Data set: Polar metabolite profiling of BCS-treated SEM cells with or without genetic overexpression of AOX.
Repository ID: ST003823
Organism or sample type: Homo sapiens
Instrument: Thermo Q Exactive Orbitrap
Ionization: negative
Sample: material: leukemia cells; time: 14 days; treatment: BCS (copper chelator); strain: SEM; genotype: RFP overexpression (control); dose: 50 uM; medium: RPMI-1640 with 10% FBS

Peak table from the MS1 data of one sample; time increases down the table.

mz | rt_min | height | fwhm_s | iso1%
394.965 | 17.55 | 6.4e5 | 25 | -
94.993 | 17.58 | 2.4e5 | 109 | -
115.076 | 17.60 | 6.8e5 | 19 | -
204.913 | 17.60 | 7.1e4 | 90 | -
244.906 | 17.65 | 6.9e4 | 25 | -
310.877 | 17.66 | 7.0e4 | 9 | -
350.870 | 17.68 | 5.6e4 | 8 | -
86.025 | 17.73 | 5.7e4 | 326 | -
140.978 | 17.76 | 4.4e5 | 5 | -
99.009 | 17.76 | 2.4e5 | 52 | -
129.030 | 17.76 | 9.2e4 | 320 | -
121.029 | 17.78 | 6.8e5 | 69 | -
93.001 | 17.78 | 1.0e5 | 328 | -
114.020 | 17.78 | 8.8e4 | 329 | -
167.038 | 17.78 | 7.4e4 | 33 | -
124.001 | 17.81 | 1.4e5 | 8 | -
222.915 | 17.81 | 9.0e4 | 5 | -
803.074 | 17.81 | 8.4e4 | 4 | -
225.150 | 17.81 | 5.7e4 | 34 | -
162.952 | 17.83 | 2.3e5 | 10 | -
825.062 | 17.83 | 9.2e4 | 6 | -
310.877 | 17.83 | 8.4e4 | 9 | -
140.934 | 17.83 | 7.1e4 | 7 | -
328.879 | 17.85 | 6.0e4 | 7 | -
118.041 | 17.86 | 1.1e5 | 329 | -
180.926 | 17.88 | 3.3e5 | 29 | -
951.193 | 17.88 | 1.2e5 | 6 | -
412.886 | 17.88 | 1.1e5 | 21 | -
188.869 | 17.88 | 8.0e4 | 6 | -
384.875 | 17.88 | 6.8e4 | 4 | -
232.924 | 17.88 | 6.2e4 | 5 | -
257.921 | 17.88 | 5.6e4 | 4 | -
228.942 | 17.91 | 3.7e5 | 12 | -
188.930 | 17.91 | 1.7e5 | 10 | -
79.865 | 17.91 | 1.5e5 | 6 | -
349.389 | 17.91 | 1.1e5 | 4 | -
120.972 | 17.91 | 1.1e5 | 37 | -
540.820 | 17.91 | 7.9e4 | 6 | -
438.865 | 17.91 | 7.7e4 | 3 | -
75.009 | 17.93 | 3.7e5 | 136 | -
388.887 | 17.93 | 2.1e5 | 6 | -
230.947 | 17.93 | 1.7e5 | 6 | -
101.989 | 17.93 | 1.3e5 | 15 | -
73.978 | 17.93 | 1.2e5 | 7 | -
760.761 | 17.93 | 9.5e4 | 7 | -
272.946 | 17.93 | 7.9e4 | 11 | -
190.955 | 17.96 | 1.1e6 | 29 | -
362.891 | 17.96 | 9.0e5 | 25 | -
162.966 | 17.96 | 4.5e5 | 26 | -
246.898 | 17.96 | 4.1e5 | 21 | -
162.953 | 17.96 | 4.0e5 | 12 | -
237.932 | 17.96 | 2.5e5 | 7 | -
270.929 | 17.96 | 2.3e5 | 23 | -
218.968 | 17.96 | 1.9e5 | 9 | -
458.826 | 17.96 | 1.9e5 | 10 | -
82.973 | 17.96 | 1.8e5 | 23 | -
498.818 | 17.96 | 1.8e5 | 4 | -
228.839 | 17.96 | 1.8e5 | 9 | -
84.991 | 17.96 | 1.7e5 | 28 | -
699.776 | 17.96 | 1.2e5 | 6 | -
182.923 | 17.96 | 1.2e5 | 12 | -
100.219 | 17.96 | 1.0e5 | 21 | -
400.653 | 17.96 | 1.0e5 | 6 | -
523.864 | 17.96 | 1.0e5 | 19 | -
294.768 | 17.96 | 8.6e4 | 9 | -
386.881 | 17.96 | 8.4e4 | 9 | -
442.865 | 17.98 | 6.0e5 | 22 | -
600.817 | 17.98 | 9.5e4 | 19 | -
282.940 | 17.98 | 7.5e4 | 10 | -
314.900 | 17.98 | 1.3e6 | 19 | -
256.926 | 17.98 | 1.2e6 | 28 | -
613.802 | 17.98 | 1.0e6 | 22 | -
82.975 | 17.98 | 9.5e5 | 28 | -
931.696 | 17.98 | 7.1e5 | 19 | -
402.884 | 17.98 | 6.8e5 | 26 | -
164.964 | 17.98 | 6.5e5 | 31 | -
732.094 | 17.98 | 4.6e5 | 19 | -
122.971 | 17.98 | 4.3e5 | 7 | -
162.966 | 17.98 | 3.9e5 | 12 | -
352.863 | 17.98 | 3.7e5 | 18 | -
286.890 | 17.98 | 3.3e5 | 23 | -
156.955 | 17.98 | 3.0e5 | 15 | -
343.897 | 17.98 | 3.0e5 | 23 | -
188.930 | 17.98 | 2.4e5 | 7 | -
654.793 | 17.98 | 2.4e5 | 12 | -
580.313 | 17.98 | 2.4e5 | 7 | -
692.785 | 17.98 | 2.2e5 | 18 | -
895.706 | 17.98 | 2.2e5 | 7 | -
840.763 | 17.98 | 2.1e5 | 15 | -
242.947 | 17.98 | 2.0e5 | 8 | -
271.945 | 17.98 | 1.9e5 | 18 | -
628.831 | 17.98 | 1.9e5 | 19 | -
162.903 | 17.98 | 1.6e5 | 13 | -
394.852 | 17.98 | 1.5e5 | 12 | -
73.978 | 17.98 | 1.5e5 | 9 | -
646.791 | 17.98 | 1.5e5 | 16 | -
449.861 | 17.98 | 1.3e5 | 23 | -
136.983 | 17.98 | 1.2e5 | 12 | -
295.037 | 17.98 | 1.2e5 | 26 | -
350.929 | 17.98 | 1.1e5 | 5 | -
374.888 | 17.98 | 1.1e5 | 4 | -
614.305 | 17.98 | 8.1e4 | 4 | -
368.384 | 18.00 | 1.2e6 | 22 | 65
400.923 | 18.00 | 2.2e5 | 25 | -
334.938 | 18.00 | 1.8e5 | 26 | -
334.863 | 18.00 | 1.5e5 | 9 | -
403.878 | 18.00 | 9.1e4 | 21 | -
667.285 | 18.00 | 7.3e4 | 10 | -
228.901 | 18.00 | 6.1e4 | 6 | -
190.943 | 18.01 | 5.3e5 | 29 | -
666.783 | 18.01 | 4.4e5 | 19 | -
171.960 | 18.01 | 4.4e5 | 29 | -
228.922 | 18.01 | 3.9e5 | 31 | -
269.928 | 18.01 | 3.5e5 | 24 | -
931.194 | 18.01 | 3.1e5 | 16 | -
294.921 | 18.01 | 3.0e5 | 7 | -
294.886 | 18.01 | 2.9e5 | 10 | -
898.209 | 18.01 | 2.8e5 | 19 | -
244.963 | 18.01 | 2.7e5 | 13 | -
779.763 | 18.01 | 2.7e5 | 15 | -
696.774 | 18.01 | 2.7e5 | 18 | -
165.973 | 18.01 | 2.6e5 | 13 | -
400.846 | 18.01 | 2.3e5 | 10 | -
392.855 | 18.01 | 2.1e5 | 22 | -
76.200 | 18.01 | 1.3e5 | 6 | -
123.003 | 18.01 | 1.3e5 | 31 | -
189.008 | 18.01 | 1.3e5 | 31 | -
454.851 | 18.01 | 1.3e5 | 15 | -
293.919 | 18.01 | 1.1e5 | 21 | -
228.835 | 18.01 | 9.4e4 | 7 | -
481.888 | 18.01 | 8.9e4 | 6 | -
858.724 | 18.01 | 8.5e4 | 6 | -
540.820 | 18.01 | 6.7e4 | 7 | -
434.856 | 18.01 | 6.6e4 | 6 | -
277.145 | 18.01 | 5.6e4 | 6 | -
400.813 | 18.02 | 2.0e5 | 17 | -
284.958 | 18.02 | 9.8e4 | 18 | -
96.988 | 18.03 | 1.3e6 | 29 | -
908.711 | 18.03 | 1.1e6 | 21 | 12
296.919 | 18.03 | 9.7e5 | 25 | -
719.265 | 18.03 | 7.5e5 | 16 | -
686.280 | 18.03 | 6.5e5 | 19 | -
739.261 | 18.03 | 6.4e5 | 21 | 64
767.417 | 18.03 | 6.1e5 | 18 | -
277.924 | 18.03 | 6.1e5 | 25 | -
633.296 | 18.03 | 6.0e5 | 16 | 70
614.803 | 18.03 | 5.5e5 | 18 | -
588.836 | 18.03 | 5.5e5 | 21 | -
91.639 | 18.03 | 5.0e5 | 21 | -
845.229 | 18.03 | 4.7e5 | 12 | 75
99.006 | 18.03 | 4.7e5 | 25 | -
295.405 | 18.03 | 4.2e5 | 4 | -
150.962 | 18.03 | 3.8e5 | 29 | -
334.917 | 18.03 | 3.2e5 | 19 | -
726.779 | 18.03 | 3.0e5 | 19 | -
220.179 | 18.03 | 2.8e5 | 6 | -
951.193 | 18.03 | 2.8e5 | 10 | -
825.063 | 18.03 | 2.3e5 | 6 | -
754.422 | 18.03 | 2.1e5 | 10 | -
103.413 | 18.03 | 2.1e5 | 13 | -
838.730 | 18.03 | 2.0e5 | 7 | -
168.962 | 18.03 | 1.9e5 | 29 | -
91.638 | 18.03 | 1.7e5 | 25 | -
246.942 | 18.03 | 1.6e5 | 22 | -
375.923 | 18.03 | 1.3e5 | 15 | -
400.659 | 18.03 | 1.3e5 | 6 | -
478.857 | 18.03 | 1.2e5 | 21 | -
71.013 | 18.03 | 1.2e5 | 6 | -
115.001 | 18.03 | 8.7e4 | 15 | -
129.030 | 18.03 | 6.5e4 | 6 | -
441.864 | 18.05 | 1.3e6 | 22 | -
336.900 | 18.05 | 9.9e5 | 24 | -
522.863 | 18.05 | 8.6e5 | 21 | -
673.799 | 18.05 | 3.7e5 | 16 | -
567.831 | 18.05 | 2.7e5 | 9 | -
580.813 | 18.05 | 1.6e5 | 13 | -
683.777 | 18.05 | 1.4e5 | 13 | -
400.649 | 18.05 | 8.0e4 | 3 | -
684.112 | 18.05 | 7.8e4 | 16 | -
144.975 | 18.05 | 1.2e6 | 29 | -
230.936 | 18.05 | 1.1e6 | 26 | -
272.921 | 18.05 | 1.0e6 | 17 | -
802.740 | 18.05 | 9.5e5 | 21 | -
864.723 | 18.05 | 9.5e5 | 21 | 33
970.688 | 18.05 | 7.8e5 | 18 | 18
838.062 | 18.05 | 7.7e5 | 18 | -
950.692 | 18.05 | 7.6e5 | 18 | -
480.852 | 18.05 | 7.0e5 | 22 | -
772.249 | 18.05 | 7.0e5 | 18 | 76
873.383 | 18.05 | 5.9e5 | 16 | -
754.087 | 18.05 | 5.6e5 | 18 | -
983.677 | 18.05 | 5.2e5 | 16 | -
182.989 | 18.05 | 3.4e5 | 29 | -
812.748 | 18.05 | 2.5e5 | 15 | -
176.976 | 18.05 | 2.3e5 | 25 | -
803.406 | 18.05 | 2.1e5 | 7 | -
979.347 | 18.05 | 2.0e5 | 12 | -
860.720 | 18.05 | 1.8e5 | 13 | -
311.938 | 18.05 | 1.7e5 | 13 | -
752.759 | 18.05 | 1.4e5 | 12 | -
